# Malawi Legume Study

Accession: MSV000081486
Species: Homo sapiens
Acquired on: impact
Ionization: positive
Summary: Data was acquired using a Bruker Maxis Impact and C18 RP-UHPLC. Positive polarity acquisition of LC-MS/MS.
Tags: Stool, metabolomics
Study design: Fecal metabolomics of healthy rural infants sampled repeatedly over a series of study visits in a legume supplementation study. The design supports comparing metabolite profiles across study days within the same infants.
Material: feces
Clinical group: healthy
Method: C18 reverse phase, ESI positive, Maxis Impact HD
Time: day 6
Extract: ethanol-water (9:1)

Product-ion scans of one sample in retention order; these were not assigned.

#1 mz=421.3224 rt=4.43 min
over 33% at m/z 403.3144 386.3050 385.3035.
8 to 33% at m/z 404.3165 253.1900 239.1789 199.1471.
up to 8% at m/z 421.3256 383.2832 367.2916 295.2391 281.2198 227.1737 180.1117 147.1218 129.0876 109.1006 97.0979.

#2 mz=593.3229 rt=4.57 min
over 33% at m/z 303.1653 180.0993.
8 to 33% at m/z 593.3203 591.3105 468.2429 344.1650 343.1592 304.1692 181.1018.
up to 8% at m/z 469.2462 345.1706 305.1728 164.0665 133.0813 124.0727 120.0798.

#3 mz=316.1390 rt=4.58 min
over 33% at m/z 303.1670 180.1007 149.0580.
8 to 33% at m/z 304.1714 264.1610 255.1534 240.0524 224.0522 223.0456 222.0414 215.1755 206.0532 204.0277 196.0634 177.0477 154.9324 150.0634 124.0734.

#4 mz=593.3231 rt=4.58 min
over 33% at m/z 303.1652 180.0988.
8 to 33% at m/z 593.3238 468.2410 344.1656 343.1598 304.1684 181.1020.
up to 8% at m/z 591.3071 469.2434 305.1693 164.0680 138.0897 124.0733.

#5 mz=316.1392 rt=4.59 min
over 33% at m/z 180.0987.
8 to 33% at m/z 303.1670 264.1624 259.0651 240.0534 222.0433 204.0299 149.0586.
up to 8% at m/z 304.1548 293.1466 258.0647 242.0589 241.0513 178.0512 176.0377 134.0930 124.0712 121.0849.

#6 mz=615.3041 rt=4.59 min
over 33% at m/z 615.3030 325.1465 313.1489 202.0806.
8 to 33% at m/z 491.2248 490.2189 326.1526 314.1483 303.1648 181.0997 180.0985 89.0567.
up to 8% at m/z 367.1613 365.1274 347.1217 190.0836 146.0907 146.0570.

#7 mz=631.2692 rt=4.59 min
over 33% at m/z 631.2697 365.1338 347.1200.
8 to 33% at m/z 508.1981 506.1891 452.1817 377.1293 359.1232 329.1120 240.0503 222.0363 199.1175 177.1084 166.0490 155.0984 124.0781 102.0663.
up to 8% at m/z 236.0599.

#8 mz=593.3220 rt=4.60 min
over 33% at m/z 303.1649 180.0989.
8 to 33% at m/z 593.3228 468.2405 343.1595 304.1684.
up to 8% at m/z 591.3080 469.2458 344.1643 305.1707 181.1019 164.0682 124.0731.

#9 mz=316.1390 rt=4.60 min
over 33% at m/z 180.0988 149.0557.
8 to 33% at m/z 303.1635 258.0618 242.0666 240.0506 222.0404 204.0308 196.0583 166.0824 124.0687.
up to 8% at m/z 311.0989 292.1797 259.0855 223.0409 181.0997 150.0616 120.0806.

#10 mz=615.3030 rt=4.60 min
over 33% at m/z 615.3051 313.1476 202.0800.
8 to 33% at m/z 325.1468 314.1530 303.1621 180.1016.
up to 8% at m/z 490.2169 468.2300 366.1457 365.1389 347.1227 190.0788 148.0668 146.0891 146.0499 87.0441 80.0538.

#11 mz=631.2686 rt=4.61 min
over 33% at m/z 631.2669 365.1309.
8 to 33% at m/z 629.3425 542.9800 508.1815 506.1759 478.0324 401.1334 374.2110 366.1330 348.1227 347.1214 329.1121 303.1706 177.1091 130.0670 102.0659 89.0562.

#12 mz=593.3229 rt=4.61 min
over 33% at m/z 303.1648 180.0991.
8 to 33% at m/z 593.3222 468.2400 344.1644 343.1595 304.1675 181.1023.
up to 8% at m/z 591.3061 469.2451 305.1714 164.0683 124.0736.

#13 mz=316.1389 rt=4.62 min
over 33% at m/z 180.0993 149.0581.
8 to 33% at m/z 303.1618 266.9745 259.0457 258.0595 242.0709 240.0473 222.0417 213.0683 205.0121 204.0288 181.1053 166.0838 150.0723 124.0707.
up to 8% at m/z 162.0863 120.0760.

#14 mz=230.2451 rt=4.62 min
over 33% at m/z 230.2445.
8 to 33% at m/z 212.1603 182.9988.
up to 8% at m/z 221.0275 212.2177 208.0940 144.0982 142.1224 130.9587.

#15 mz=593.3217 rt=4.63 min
over 33% at m/z 303.1650 180.0992.
8 to 33% at m/z 593.3215 468.2419 344.1654 343.1599 304.1687.
up to 8% at m/z 591.3079 470.2531 469.2422 345.1734 305.1750 181.1033 164.0669 124.0756.

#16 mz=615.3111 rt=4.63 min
over 33% at m/z 615.3030 313.1474 202.0805.
8 to 33% at m/z 490.2181 326.1487 325.1473 314.1517 180.0969.
up to 8% at m/z 613.6844 571.2389 383.3211 314.1192 215.1805 203.0828 193.1086 188.0661 146.0560 133.0822.

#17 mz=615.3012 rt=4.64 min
over 33% at m/z 615.3025 313.1468.
8 to 33% at m/z 325.1479 314.1500 303.1659 202.0827 180.0986.
up to 8% at m/z 490.2230 367.1590 326.1445 316.1365 203.0852 189.0709 188.0628 133.0801 124.0790 89.0585 87.0378.

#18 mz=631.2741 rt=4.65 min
over 33% at m/z 631.2712.
8 to 33% at m/z 366.1373 365.1304 348.1263 347.1215 329.1119 303.1608 133.0811.
up to 8% at m/z 383.1266 369.1247 357.2535 349.1365 305.8132 240.0488 239.1315 221.1376 204.0296 89.0575.

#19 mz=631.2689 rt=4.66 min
over 33% at m/z 631.2695.
8 to 33% at m/z 367.1381 365.1291 347.1225 329.1046 240.0502 133.0834.
up to 8% at m/z 563.1743 454.1891 377.1329 352.7138 341.1084 303.1627 254.0683 221.1384 180.0990 102.0632 89.0585.

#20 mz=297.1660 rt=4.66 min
over 33% at m/z 235.1283 180.0965 166.0843 126.0882.
8 to 33% at m/z 291.1666 285.1592 271.1400 211.1154 181.1001 167.0905 164.0641 154.0730 148.0736 131.0692 124.0711 119.1300 110.0583.
up to 8% at m/z 134.0932.

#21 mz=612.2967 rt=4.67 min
over 33% at m/z 325.1469 313.1472 202.0796 180.0986.
8 to 33% at m/z 365.1306 347.1230 303.1669 133.0873 89.0572.
up to 8% at m/z 595.1280 594.3293 314.1507 304.1747 234.1161 203.0829 190.0830 177.1125 134.0871.

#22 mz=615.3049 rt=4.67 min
over 33% at m/z 615.3010 313.1476.
8 to 33% at m/z 325.1454 303.1643 202.0804 180.1008.
up to 8% at m/z 508.2095 490.2215 367.1549 366.1102 365.1396 347.1220 326.1425 314.1487 243.1493 181.1019 177.0548 133.0844.

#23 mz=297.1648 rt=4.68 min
over 33% at m/z 235.1269 180.0996 166.0826 154.0735 131.0699 125.0805.
8 to 33% at m/z 291.1610 285.1795 271.1389 180.0659 172.0831 167.0888 136.0707 132.0801 126.0903 124.0690 85.0312.
up to 8% at m/z 116.0609.

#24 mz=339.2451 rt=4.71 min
over 33% at m/z 339.2440 337.1003.
8 to 33% at m/z 303.1627 250.0427 180.1006.
up to 8% at m/z 337.1901 337.0339 319.0932 295.1213 240.0525 224.0584 222.0461 213.0562 206.9925 186.9192 175.1073 169.0596 98.9724.

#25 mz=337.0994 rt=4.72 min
over 33% at m/z 337.1002.
8 to 33% at m/z 316.1373 180.1001.
up to 8% at m/z 313.2015 307.9450 304.1658 303.1662 274.8896 258.0649 244.0974 217.0359 209.1318 180.0702 167.1352 166.0851 163.1465 151.1114 83.9574.

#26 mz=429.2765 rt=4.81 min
over 33% at m/z 429.2767.
8 to 33% at m/z 420.2998 414.2294 387.2293 363.8098 357.6859 253.1444 203.1502 105.0692.
up to 8% at m/z 427.2078 403.0277 355.1653 320.9636 263.0871 235.1649 183.1112 173.0975 159.1176.

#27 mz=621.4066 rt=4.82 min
over 33% at m/z 621.4085.
8 to 33% at m/z 558.0094 539.9999 477.9773 475.9902 455.9830 393.9612 351.9577 331.9485 329.9535.
up to 8% at m/z 373.9619 349.9540 289.9500 285.9460 269.9326 267.9366 245.9350 243.9352.

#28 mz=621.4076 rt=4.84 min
over 33% at m/z 621.4076.
8 to 33% at m/z 539.9936 477.9863.
up to 8% at m/z 558.0067 475.9959 455.9789 413.9669 351.9538 331.9484 329.9569 311.9421 289.9343 287.9436 285.9510 269.9307 267.9364 247.9271 245.9341.

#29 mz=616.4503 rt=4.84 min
over 33% at m/z 540.0010 477.9763 331.9530 247.9273 245.9347.
8 to 33% at m/z 597.2495 516.7614 415.9630 394.9307 393.9595 390.1668 350.9409 349.9709 290.9221 233.1664 227.9275 209.9744 199.1416.

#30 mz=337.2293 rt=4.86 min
over 33% at m/z 337.2338.
8 to 33% at m/z 335.2045 330.9124 328.0147 313.8781 281.1373 267.2630 255.1403 232.9170 231.0116 197.2479 183.0192 172.9495 171.1154 169.1200 146.9951 144.0697 116.0662.

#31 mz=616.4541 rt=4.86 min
over 33% at m/z 616.4505 614.0598 613.2833 539.9870 533.4648 477.9923 393.9644 389.9496 351.9553 322.9672 318.9494 288.9204 287.9470 246.9159 244.9216 243.9383 117.0888 89.0571.

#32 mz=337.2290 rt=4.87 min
over 33% at m/z 337.2287 335.2106.
8 to 33% at m/z 332.9566 324.1401 318.0350 271.8051 268.1655 251.9931 237.1458 210.1290 210.0429 203.1191 201.0854 184.0318 180.0987 158.0532 133.1027 110.9719.

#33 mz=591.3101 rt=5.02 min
over 33% at m/z 591.3042 343.1593.
8 to 33% at m/z 467.2241 344.1640 303.1674 196.0928 181.1008 180.0991 178.1204.
up to 8% at m/z 589.3008 588.3964 567.4849 539.9703 347.1927 299.1310 225.1399 155.0972 124.0870.

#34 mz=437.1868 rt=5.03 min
over 33% at m/z 437.1874.
up to 8% at m/z 420.3207 419.7603 401.3008 375.2870 357.2158 307.0051 302.1097 276.2437 180.1025 157.1010 156.0735 155.9839 154.9271 149.1297 142.8640 133.0808 110.0691.

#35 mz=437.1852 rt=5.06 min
over 33% at m/z 437.1871.
8 to 33% at m/z 420.3203 156.0728.
up to 8% at m/z 427.5167 393.9956 383.0291 375.3181 366.0133 351.1096 324.9325 322.1594 317.1981 288.0991 273.1137 242.8958 136.0053 123.0069 110.0688.

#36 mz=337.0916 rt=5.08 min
over 33% at m/z 315.1405 308.1759 301.8883 277.0502 276.9274 266.1957 253.1228 245.1025 243.0310 233.9990 228.2197 226.9368 206.9700 171.0688 131.0065 121.0604 116.9816 77.0020.

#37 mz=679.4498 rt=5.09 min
over 33% at m/z 679.4471.
8 to 33% at m/z 664.1840 657.9835 627.5733 526.3075 501.0924 381.0660 380.8658 364.1883 301.0692 296.9486 243.1368 123.1259.
up to 8% at m/z 504.6721 429.4492 369.0014 220.9727 171.1171.

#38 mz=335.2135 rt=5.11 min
over 33% at m/z 335.2133.
8 to 33% at m/z 332.8143 324.1300 317.2106 303.1624 291.1919 286.9861 272.0198 254.1317 253.0892 249.9736 204.9993 130.9639 126.0816 116.9840.
up to 8% at m/z 244.0381 97.0984 81.0685.

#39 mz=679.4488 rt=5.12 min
over 33% at m/z 679.4484.
up to 8% at m/z 677.4960 676.8588 675.5121 653.0005 646.9519 636.9932 617.5105 603.3825 400.9272 389.2464 381.2443 342.8700 321.8354 210.1104 207.0963 175.0917 133.0854.

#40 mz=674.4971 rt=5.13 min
over 33% at m/z 674.4998.
8 to 33% at m/z 658.4760 625.0458 579.3253 552.2102 381.1414 299.1377 291.2214 284.9337 268.0596 220.1622 173.0135 137.0629 124.0785 117.0859 113.9609 102.0626 86.0956.

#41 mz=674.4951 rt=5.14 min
over 33% at m/z 674.4952 133.0852 117.0887.
8 to 33% at m/z 659.4758 633.2481 607.3242 541.0396 480.4341 455.7156 448.9611 319.1109 292.2202 291.2079 285.2448 234.1788 195.1120 175.1311 89.1018.

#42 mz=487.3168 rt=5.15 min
over 33% at m/z 487.3176.
8 to 33% at m/z 485.2584 451.9743 433.7982 426.2164 418.1782 401.3338 355.1823 284.1154 227.0617 162.0929.
up to 8% at m/z 485.4041 465.4556 441.0117 377.8323 342.8858 248.8043 93.0735.

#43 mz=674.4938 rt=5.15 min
over 33% at m/z 674.4994.
8 to 33% at m/z 609.0627 485.0979 469.2377 399.8918 380.3755 370.1438 319.0777 293.1817 288.8710 272.1994 265.1542 253.9460 188.1040 176.1299 164.0895 117.0898 102.0678.

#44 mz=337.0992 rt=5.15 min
over 33% at m/z 337.0997.
8 to 33% at m/z 335.2155.
up to 8% at m/z 335.2659 316.1028 314.1538 291.0458 268.9041 267.0618 253.1576 241.0648 203.1362 193.9945 180.0998 169.1218 162.0190 156.0839 105.0216 74.9278.

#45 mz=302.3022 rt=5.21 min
over 33% at m/z 302.3053.
8 to 33% at m/z 287.2388 283.1565 280.2632 234.1013 171.0083 122.1045 106.0851 83.0797.
up to 8% at m/z 297.8504 292.0392 261.9427 227.1125 202.0099 173.0965 161.0149 107.0826.

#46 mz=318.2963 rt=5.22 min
over 33% at m/z 318.2983.
8 to 33% at m/z 300.2892 282.2793 256.2590.
up to 8% at m/z 315.2212 301.2960 297.0822 283.2792 281.2476 275.1160 258.1421 255.9410 254.1167 252.2667 172.1377 109.0975 93.0678 85.0982.

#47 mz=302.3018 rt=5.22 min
over 33% at m/z 302.3023.
8 to 33% at m/z 247.8076 208.9808 194.9066 136.0667.
up to 8% at m/z 286.9086 285.0728 264.9703 259.0929 247.0148 236.9284 235.0983 210.8998 135.0668 131.0831 88.0768.

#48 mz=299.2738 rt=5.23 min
over 33% at m/z 280.2593.
8 to 33% at m/z 281.2567 208.9861.
up to 8% at m/z 280.1520 278.0910 274.9203 257.0398 237.0007 228.2222 208.1441 195.0965 192.9415 191.1739 168.0114 137.1308 132.0655 120.0872 93.0669.

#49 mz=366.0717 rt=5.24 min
over 33% at m/z 366.0710 276.0591.
8 to 33% at m/z 295.0568.
up to 8% at m/z 364.3243 364.2462 363.0975 348.1836 314.0125 280.8963 279.0174 278.0533 277.1665 277.0597 195.1328 166.9710 151.1431 121.1004 95.0596.

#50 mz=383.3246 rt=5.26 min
over 33% at m/z 383.3269.
8 to 33% at m/z 365.3107 256.2067 255.2043 201.1661 163.1464 159.1133 149.1283 127.1110 109.0977 95.0828.
up to 8% at m/z 369.0164 311.8763 221.1938 215.1796 173.1299 167.1453 136.9663.

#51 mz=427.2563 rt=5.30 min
over 33% at m/z 285.2396.
8 to 33% at m/z 408.2485 365.2016 254.2418.
up to 8% at m/z 419.0830 383.1668 372.8562 366.9907 365.1198 350.0088 316.1230 286.2456 255.2395 252.9982 215.1160 142.0220 140.0646 100.0715.

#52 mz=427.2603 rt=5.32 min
over 33% at m/z 286.2422 285.2393.
8 to 33% at m/z 427.2608 408.2380 397.2047 395.0283 365.2184 355.9625 273.1074 261.1705 255.2621 254.2469 211.2098.
up to 8% at m/z 357.2296 267.2523 202.0073 181.0793 125.1274.

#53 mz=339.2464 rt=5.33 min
over 33% at m/z 339.2471 337.0999.
up to 8% at m/z 337.1687 337.0558 330.7537 317.2128 316.1320 279.1806 266.1263 254.1534 247.1327 181.0066 136.9282 131.0659 107.0810 97.0654 95.0841 81.0687.

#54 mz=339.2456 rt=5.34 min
over 33% at m/z 339.2470 337.2326 337.1008.
up to 8% at m/z 321.1715 295.1019 270.9349 234.0223 213.1381 195.0140 163.1445 163.1065 138.1334 136.0425 131.0550 117.0671 109.0663 98.9835 95.0826.

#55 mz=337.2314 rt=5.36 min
over 33% at m/z 337.2332.
up to 8% at m/z 325.1408 311.1489 303.1305 300.0080 290.9067 290.7540 290.0939 272.0110 254.1507 252.1430 246.9876 222.2062 197.0376 152.0992 143.0861 136.0013 105.0725.

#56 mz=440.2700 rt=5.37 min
over 33% at m/z 299.2548.
8 to 33% at m/z 438.1853 300.2561.
up to 8% at m/z 438.3260 433.0881 413.7960 381.0053 311.1552 301.2631 268.2606 228.1534 178.0155 161.1249 153.1177 151.1476 149.1301 113.1298 96.0872.

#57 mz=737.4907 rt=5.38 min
over 33% at m/z 737.4893.
up to 8% at m/z 735.4822 734.4468 711.0137 646.7173 612.4783 610.7930 583.6076 451.1398 437.1945 431.4432 377.8530 365.1107 311.0050 300.2807 181.0062 166.0865 117.0889.

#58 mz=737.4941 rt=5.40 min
over 33% at m/z 737.4928.
up to 8% at m/z 693.1059 655.4534 629.8133 616.5908 505.8116 463.1473 449.0293 411.4847 402.1147 372.9796 369.1383 319.2263 297.1398 287.0489 270.9224 144.9533 140.0722.

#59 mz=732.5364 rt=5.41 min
over 33% at m/z 732.5370.
8 to 33% at m/z 670.2014 629.0061 465.2848 437.2058 324.8007 312.3670 312.0727 304.7964 291.2276 259.8982 184.0705 175.1308 172.9787 155.0853 147.0413 117.0902 89.1186.

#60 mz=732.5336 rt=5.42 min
over 33% at m/z 730.5065 724.7507 715.5107 609.1114 603.3754 601.0253 436.0965 422.1792 419.2470 363.1866 333.0173 329.0902 308.9664 300.2869 175.1316 133.0739 117.0895 108.8472.

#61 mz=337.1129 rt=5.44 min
over 33% at m/z 335.3030 335.1610 333.0117 319.2223 301.1709 273.0056 245.0278 235.9181 235.1664 229.9880 221.9089 220.1176 213.9791 212.1195 208.9207 185.0103 150.0616 132.0310.

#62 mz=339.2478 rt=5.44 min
over 33% at m/z 339.2448 337.0981.
up to 8% at m/z 337.0182 333.1381 313.2140 303.9160 303.2269 302.8230 281.9993 266.9801 253.1534 242.9579 240.0569 236.9256 181.0990 133.9906 120.0781 117.9938.

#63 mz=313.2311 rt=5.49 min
over 33% at m/z 313.2316.
8 to 33% at m/z 296.2255 294.2246 292.1031 194.9689 187.0423 149.0550 139.0706 125.0998.
up to 8% at m/z 254.1440 225.0495 215.0936 215.0280 196.9408 186.8777 175.0403 171.0751 81.0684.

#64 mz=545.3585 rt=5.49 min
over 33% at m/z 545.3629.
8 to 33% at m/z 543.2752 491.9835 437.4715 334.1008 309.0466 298.9709 270.9603 220.0291 187.1100 175.0219 163.0371.
up to 8% at m/z 280.8863 272.8525 243.2146 219.0331 189.9868 179.9585.

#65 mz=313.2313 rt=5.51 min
over 33% at m/z 313.2293 149.0580.
8 to 33% at m/z 303.1828 294.2133 293.2000 290.1440 285.1299 272.1487 267.0280 210.1229 206.9541 155.1088 127.0748 123.0775 97.0986 83.0502.
up to 8% at m/z 227.1360 207.2110.

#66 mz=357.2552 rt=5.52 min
over 33% at m/z 357.2563.
8 to 33% at m/z 355.2751 339.2225.
up to 8% at m/z 355.1095 339.6614 335.1304 323.2286 291.0076 257.1802 256.2222 224.9349 222.9535 215.1714 179.1795 162.0064 151.0937 144.0945 81.0696.

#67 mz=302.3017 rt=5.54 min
over 33% at m/z 282.2749.
8 to 33% at m/z 302.3010 284.2910 283.2785 264.2657 252.2661.
up to 8% at m/z 300.2881 285.2979 266.2794 265.2684 254.2782 109.0984 93.0696 81.0707 79.0525.

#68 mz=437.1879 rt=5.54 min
over 33% at m/z 299.2559.
8 to 33% at m/z 437.1873 422.2568 300.2603.
up to 8% at m/z 435.2410 423.2628 405.1297 379.2108 368.1255 299.2037 268.2600 260.0573 255.9827 228.9725 216.0605 156.0748 155.0069 154.9426.

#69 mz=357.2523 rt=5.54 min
over 33% at m/z 347.2145 339.2273 338.2459 313.2011 233.0680 230.9068 229.1344 201.1357 187.1474 164.9837 163.1136 163.0772 145.0627 139.0019 121.0271 87.0989.
8 to 33% at m/z 314.9065 288.9201.

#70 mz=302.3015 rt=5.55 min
over 33% at m/z 302.3019 284.2905 283.2781 282.2746.
8 to 33% at m/z 252.2635.
up to 8% at m/z 300.2783 285.2924 282.2275 264.2639 254.2810 253.2660 109.1004 95.0834 83.0849 81.0671.

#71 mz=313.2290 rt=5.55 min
over 33% at m/z 212.1482 149.0531 105.0317.
8 to 33% at m/z 297.9610 273.1250 269.9730 268.2690 251.1590 236.2315 219.2045 185.0238 167.0240 164.1250 139.0331 137.0932 134.1080 99.0261 79.0527.

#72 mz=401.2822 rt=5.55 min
over 33% at m/z 401.2817.
8 to 33% at m/z 399.3061 388.8408.
up to 8% at m/z 371.2056 353.2275 325.0880 272.8209 252.9621 249.2577 235.1277 232.9252 231.0058 202.0149 193.0511 182.9985 177.0956 115.9586 114.9624.

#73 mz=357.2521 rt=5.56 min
over 33% at m/z 357.2551.
8 to 33% at m/z 263.2374.
up to 8% at m/z 355.2820 353.1906 339.2188 337.2866 329.1592 306.2713 297.9554 297.2110 288.9683 288.9280 197.0586 188.9855 173.1194 99.0606 95.0881 93.0699.

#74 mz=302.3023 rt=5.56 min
over 33% at m/z 302.3008 282.2760.
8 to 33% at m/z 284.2916 283.2777 264.2674.
up to 8% at m/z 300.2882 285.2931 266.2831 265.2444 254.2813 253.2737 252.2660 111.1146 109.0978 97.0991 95.0843 81.0687.
